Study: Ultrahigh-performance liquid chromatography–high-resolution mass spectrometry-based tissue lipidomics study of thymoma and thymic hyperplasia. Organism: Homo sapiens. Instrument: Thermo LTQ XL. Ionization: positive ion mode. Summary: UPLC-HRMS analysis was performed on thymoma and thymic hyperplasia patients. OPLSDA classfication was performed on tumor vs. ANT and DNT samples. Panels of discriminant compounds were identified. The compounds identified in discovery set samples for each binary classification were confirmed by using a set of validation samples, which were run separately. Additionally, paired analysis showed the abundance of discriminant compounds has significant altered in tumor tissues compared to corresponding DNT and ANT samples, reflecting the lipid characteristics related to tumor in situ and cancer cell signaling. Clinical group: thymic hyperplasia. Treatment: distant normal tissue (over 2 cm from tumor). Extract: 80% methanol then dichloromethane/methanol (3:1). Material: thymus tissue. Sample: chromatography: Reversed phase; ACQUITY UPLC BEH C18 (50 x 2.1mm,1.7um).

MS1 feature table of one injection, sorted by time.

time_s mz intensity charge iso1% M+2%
57 680.412 4.2e3 - - -
58 704.447 3.2e4 1 41 -
58 652.416 2.1e4 1 33 -
58 991.668 1.5e4 - - -
58 614.481 1.4e4 - - -
58 1017.683 1.2e4 1 52 -
58 124.086 1.1e4 - - -
58 534.293 1.0e4 - - -
58 311.305 7.8e3 - - -
58 303.231 7.7e3 - - -
58 606.373 6.9e3 - - -
58 339.336 5.7e3 - - -
58 983.609 4.4e3 - - -
59 975.637 3.3e4 1 54 -
59 620.389 3.3e4 1 29 -
59 424.362 3.0e4 1 20 -
59 622.405 2.1e4 - - -
59 526.429 1.8e4 1 38 -
59 314.268 1.7e4 - - -
59 1001.653 1.6e4 1 52 -
59 570.454 1.5e4 1 33 -
59 646.405 1.2e4 - - -
59 665.447 1.2e4 - - -
59 1009.621 9.3e3 1 74 -
59 297.082 7.7e3 - - -
59 622.369 7.2e3 - - -
59 370.403 6.2e3 - - -
59 356.315 4.2e3 - - -
60 548.369 6.8e4 1 19 -
60 485.358 3.6e4 1 19 -
60 380.336 2.8e4 - - -
60 524.284 1.8e4 1 30 -
60 196.866 1.6e4 - - -
60 254.248 1.5e4 - - -
60 550.269 1.5e4 - - -
60 692.446 1.4e4 - - -
60 933.591 1.3e4 1 51 -
60 501.332 1.3e4 - - -
60 346.273 9.9e3 - - -
60 198.750 8.6e3 - - -
60 447.345 7.8e3 - - -
60 718.462 6.9e3 - - -
60 446.419 6.9e3 - - -
60 120.078 6.8e3 - - -
60 393.259 6.4e3 - - -
60 730.462 5.1e3 - - -
60 894.530 4.7e3 - - -
60 688.416 4.4e3 - - -
60 880.552 4.3e3 - - -
60 556.337 4.0e3 - - -
60 228.149 3.7e3 - - -
61 959.606 5.1e4 1 50 11
61 322.274 3.8e4 1 12 -
61 636.421 3.7e4 1 37 -
61 336.310 2.4e4 1 27 -
61 350.304 2.2e4 - - -
61 361.233 2.2e4 - - -
61 482.403 2.1e4 1 19 -
61 660.420 1.3e4 1 53 -
61 312.362 1.2e4 - - -
61 878.537 1.1e4 1 42 -
61 552.316 1.1e4 - - -
61 533.501 7.9e3 - - -
61 390.335 7.8e3 - - -
61 364.341 7.6e3 - - -
61 672.421 3.5e3 - - -
61 133.105 3.2e3 - - -
62 438.377 2.4e4 - - -
62 305.247 2.3e4 - - -
62 328.320 1.5e4 1 23 -
62 662.436 1.4e4 1 43 -
62 480.339 1.0e4 - - -
62 337.273 8.6e3 - - -
62 480.259 6.4e3 - - -
62 256.175 5.4e3 - - -
62 760.576 5.1e3 - - -
62 276.281 4.9e3 - - -
62 462.293 4.6e3 - - -
62 804.602 3.0e3 - - -
63 292.284 2.5e4 - - -
63 799.555 7.0e3 2 106 -
63 275.258 5.6e3 - - -
63 866.573 4.2e3 - - -
63 876.520 4.1e3 - - -
63 422.382 3.9e3 - - -
63 125.070 3.2e3 - - -
64 510.353 2.7e4 1 23 -
64 618.359 2.0e4 1 28 -
64 394.351 2.0e4 - - -
64 583.322 1.3e4 - - -
64 302.245 7.6e3 - - -
64 263.237 7.6e3 - - -
64 716.395 6.3e3 - - -
64 777.541 5.6e3 2 64 -
64 696.442 5.4e3 - - -
64 442.345 4.8e3 - - -
64 425.246 4.7e3 - - -
64 734.456 4.4e3 - - -
64 736.437 3.7e3 - - -
65 172.115 6.8e4 - - -
65 325.321 4.0e4 - - -
65 601.333 2.0e4 1 29 -
65 566.331 1.7e4 1 43 -
65 456.288 9.4e3 - - -
65 537.147 6.7e3 - - -
65 755.530 5.9e3 - - -
65 748.472 5.6e3 1 52 -
65 364.215 5.5e3 - - -
65 455.328 4.4e3 - - -
65 693.450 4.1e3 - - -
65 732.442 3.6e3 - - -
66 314.341 5.2e4 1 12 -
66 508.374 5.2e4 1 24 -
66 582.206 4.6e4 1 29 16
66 676.453 3.1e4 1 33 -
66 232.173 2.1e4 - - -
66 490.242 1.7e4 1 30 -
66 350.325 1.7e4 - - -
66 678.432 1.4e4 1 32 -
66 382.439 1.3e4 - - -
66 518.366 1.1e4 - - -
66 546.397 8.8e3 - - -
66 532.338 8.8e3 - - -
66 280.269 7.4e3 - - -
66 716.548 6.9e3 - - -
66 864.556 6.6e3 - - -
66 672.523 6.0e3 - - -
66 686.438 5.1e3 - - -
66 422.267 5.0e3 - - -
66 371.362 4.8e3 - - -
66 470.340 3.7e3 - - -
66 890.574 3.2e3 - - -
66 610.332 3.0e3 - - -
67 824.562 3.1e4 1 42 9
67 354.336 1.2e4 - - -
67 518.274 1.2e4 - - -
67 711.503 1.1e4 1 43 -
67 438.296 9.8e3 - - -
67 689.488 9.4e3 2 66 -
67 628.496 8.8e3 - - -
67 733.515 8.7e3 2 76 -
67 694.425 7.1e3 1 45 -
67 860.525 6.5e3 - - -
67 688.452 5.6e3 - - -
67 530.210 5.2e3 - - -
67 844.530 4.8e3 - - -
67 624.348 4.6e3 - - -
67 606.410 4.5e3 - - -
67 580.394 4.0e3 - - -
67 218.138 3.7e3 - - -
67 700.453 3.5e3 - - -
67 750.451 3.5e3 - - -
67 159.149 3.1e3 - - -
67 708.404 2.9e3 - - -
68 834.582 1.9e4 1 43 -
68 822.546 1.6e4 1 51 -
68 667.476 1.5e4 2 58 -
68 399.393 1.3e4 - - -
68 848.562 1.2e4 1 48 -
68 850.577 9.7e3 1 42 -
68 652.379 8.9e3 - - -
68 862.541 7.3e3 - - -
68 428.372 6.9e3 - - -
68 372.230 5.6e3 - - -
68 820.530 5.4e3 1 70 -
68 634.405 5.0e3 - - -
68 378.356 4.6e3 - - -
68 284.330 4.3e3 - - -
68 292.263 4.2e3 - - -
68 306.299 3.9e3 - - -
68 258.110 2.9e3 - - -
69 806.552 3.8e4 1 41 -
69 638.400 3.4e4 1 24 -
69 250.956 2.7e4 - - -
69 116.143 2.5e4 - - -
69 270.315 2.1e4 1 16 -
69 578.367 1.8e4 - - -
69 623.450 1.4e4 2 64 -
69 846.546 1.2e4 1 48 -
69 440.312 1.1e4 - - -
69 584.471 9.5e3 - - -
69 558.353 7.9e3 - - -
69 274.281 6.4e3 - - -
69 141.138 6.0e3 - - -
69 720.478 5.6e3 - - -
69 536.375 4.6e3 - - -
69 736.473 4.3e3 - - -
69 131.162 4.3e3 - - -
69 103.122 4.2e3 - - -
69 594.373 4.1e3 - - -
69 134.986 3.8e3 - - -
69 610.370 3.8e3 - - -
69 312.016 3.4e3 - - -
69 256.282 3.1e3 - - -
69 182.165 3.0e3 - - -
70 279.177 5.3e4 1 13 -
70 436.341 4.4e4 1 17 -
70 734.493 1.7e4 1 43 -
70 804.535 1.7e4 - - -
70 645.464 1.6e4 2 60 -
70 540.444 1.3e4 1 19 -
70 116.106 1.2e4 - - -
70 354.311 7.4e3 - - -
70 708.478 6.9e3 - - -
70 238.094 6.7e3 - - -
70 750.489 6.3e3 - - -
70 194.060 4.7e3 - - -
70 702.468 4.4e3 - - -
70 666.396 3.4e3 - - -
70 384.934 3.2e3 - - -
71 622.406 6.1e4 1 22 4
71 601.438 1.5e4 2 56 -
71 139.122 1.4e4 - - -
71 438.262 1.3e4 - - -
71 579.424 1.2e4 2 61 -
71 336.310 8.6e3 - - -
71 372.346 3.9e3 - - -
72 511.519 1.9e4 - - -
72 516.366 1.7e4 - - -
72 680.447 1.5e4 1 28 -
72 496.418 1.2e4 1 35 -
72 452.393 9.6e3 - - -
72 408.367 8.6e3 - - -
72 422.346 7.7e3 - - -
72 506.418 5.1e3 - - -
72 502.387 4.9e3 - - -
72 634.369 3.2e3 - - -
73 596.353 1.2e4 1 37 -
73 557.413 1.1e4 - - -
73 326.304 1.1e4 - - -
73 561.533 1.1e4 1 45 -
73 488.335 8.8e3 - - -
73 273.290 8.8e3 - - -
73 474.356 7.4e3 - - -
73 680.411 4.8e3 - - -
73 546.351 4.5e3 - - -
74 328.320 4.5e4 1 11 -
74 371.100 2.6e4 1 16 -
74 282.263 6.2e3 - - -
74 636.455 4.1e3 - - -
74 597.512 3.3e3 - - -
75 448.184 3.6e4 1 13 11
75 550.385 2.4e4 1 22 -
75 458.304 1.8e4 1 30 -
75 423.429 1.5e4 1 24 -
75 710.568 1.1e4 1 56 -
75 438.238 6.9e3 - - -
75 444.360 6.7e3 - - -
75 1047.731 6.6e3 1 69 -
75 813.497 6.1e3 1 75 -
75 364.341 6.0e3 - - -
75 535.398 5.5e3 - - -
75 506.354 5.0e3 - - -
75 666.468 5.0e3 - - -
75 274.280 4.8e3 - - -
75 1052.764 4.8e3 - - -
75 398.434 4.7e3 - - -
75 693.569 4.3e3 - - -
75 504.230 3.8e3 - - -
75 241.416 3.1e3 - - -
76 580.359 2.7e4 - - -
76 623.527 2.5e4 1 31 -
76 665.574 2.2e4 1 42 -
76 732.478 1.8e4 1 48 -
76 648.421 1.2e4 1 36 -
76 472.356 8.1e3 - - -
76 524.389 7.7e3 - - -
76 805.539 7.5e3 - - -
76 647.500 7.2e3 - - -
76 532.225 7.0e3 - - -
76 679.517 7.0e3 - - -
76 398.246 6.0e3 - - -
76 906.567 5.5e3 1 56 -
76 236.167 5.3e3 - - -
76 429.181 5.3e3 - - -
76 619.611 5.0e3 - - -
76 1008.739 4.9e3 - - -
76 662.473 4.4e3 - - -
76 618.022 4.1e3 - - -
76 566.343 4.0e3 - - -
76 140.889 3.7e3 - - -
76 431.157 3.6e3 - - -
76 651.523 3.3e3 - - -
76 873.566 3.3e3 - - -
77 694.463 5.6e4 1 30 10
77 788.541 1.1e4 1 56 -
77 366.230 1.1e4 - - -
77 674.436 9.8e3 - - -
77 664.416 7.8e3 - - -
77 534.353 7.7e3 - - -
77 1005.681 6.5e3 1 47 -
77 963.788 6.4e3 1 67 -
77 965.657 5.5e3 - - -
77 922.563 5.0e3 - - -
77 785.501 4.8e3 - - -
77 794.967 4.8e3 - - -
77 704.496 4.7e3 - - -
77 624.385 4.7e3 - - -
77 491.372 4.6e3 - - -
77 946.149 4.6e3 - - -
77 464.310 4.5e3 - - -
77 513.386 4.0e3 - - -
78 585.531 5.6e4 1 34 5
78 105.042 2.4e4 - - -
78 282.271 2.2e4 1 16 -
78 282.285 2.2e4 - - -
78 563.529 1.8e4 1 25 -
78 563.569 1.7e4 1 32 -
78 563.535 1.5e4 1 30 -
78 196.866 1.2e4 - - -
78 437.191 8.0e3 - - -
78 693.478 7.6e3 - - -
78 802.519 7.1e3 - - -
78 814.557 6.7e3 1 62 -
78 964.709 5.9e3 - - -
78 988.769 4.0e3 - - -
78 830.516 3.0e3 - - -
79 682.517 2.8e4 1 32 -
79 353.265 2.4e4 - - -
79 228.195 1.9e4 - - -
79 688.452 1.5e4 1 46 -
79 966.787 1.5e4 1 72 -
79 634.535 1.3e4 - - -
79 830.551 1.2e4 1 60 -
79 828.535 1.1e4 1 51 -
79 320.234 1.1e4 - - -
79 282.266 1.0e4 - - -
79 282.292 9.1e3 - - -
79 563.513 7.8e3 - - -
79 963.636 6.9e3 - - -
79 690.531 6.8e3 - - -
79 534.413 5.4e3 - - -
79 626.409 5.1e3 - - -
79 122.080 4.8e3 - - -
79 846.511 3.6e3 - - -
79 636.385 3.4e3 - - -
79 282.300 3.2e3 - - -
80 691.526 4.4e4 1 25 -
80 664.453 4.2e4 1 27 -
80 244.190 2.9e4 - - -
80 1198.023 2.6e4 1 75 -
80 348.310 1.7e4 1 20 -
80 707.499 1.6e4 1 34 -
80 685.517 1.6e4 1 45 -
80 916.751 1.3e4 - - -
80 686.571 1.2e4 1 51 -
80 461.303 1.0e4 - - -
80 294.278 1.0e4 - - -
80 408.307 9.0e3 - - -
80 353.246 8.8e3 - - -
80 652.416 8.2e3 - - -
80 340.393 8.2e3 - - -
80 406.327 6.9e3 - - -
80 890.572 6.3e3 - - -
80 838.540 5.8e3 - - -
80 453.166 5.7e3 - - -
80 822.583 5.6e3 - - -
80 872.562 5.0e3 - - -
80 820.566 4.9e3 - - -
80 415.235 4.6e3 - - -
80 621.769 4.3e3 - - -
80 469.359 4.1e3 - - -
80 151.061 3.9e3 - - -
80 116.081 3.5e3 - - -
80 685.574 3.4e3 - - -
80 313.273 3.3e3 - - -
80 696.506 3.0e3 - - -
81 354.254 9.2e3 - - -
81 308.294 7.2e3 - - -
81 920.684 6.3e3 1 57 -
81 812.540 6.2e3 - - -
81 622.368 5.0e3 - - -
81 331.283 4.8e3 - - -
81 146.164 4.2e3 - - -
81 635.481 4.1e3 - - -
81 172.115 3.3e3 - - -
81 923.637 3.1e3 2 111 -
81 115.086 2.9e3 - - -
82 409.182 4.2e4 1 15 11
82 401.246 2.1e4 1 18 -
82 296.294 1.3e4 - - -
82 608.390 1.3e4 1 30 -
82 690.468 8.6e3 1 33 -
82 714.602 7.5e3 - - -
82 876.658 7.0e3 1 77 -
82 879.609 6.8e3 2 66 -
82 592.418 5.6e3 3 81 -
82 606.374 5.4e3 - - -
82 826.532 4.9e3 - - -
82 607.430 3.6e3 - - -
82 901.622 3.5e3 2 122 -
82 589.563 3.4e3 - - -
82 471.324 3.3e3 - - -
83 431.382 9.7e3 - - -
83 904.549 8.0e3 1 44 -
83 488.371 6.0e3 - - -
83 632.389 3.9e3 - - -
84 786.524 1.1e4 1 48 -
84 857.596 7.3e3 2 91 -
84 563.067 6.7e3 3 72 -
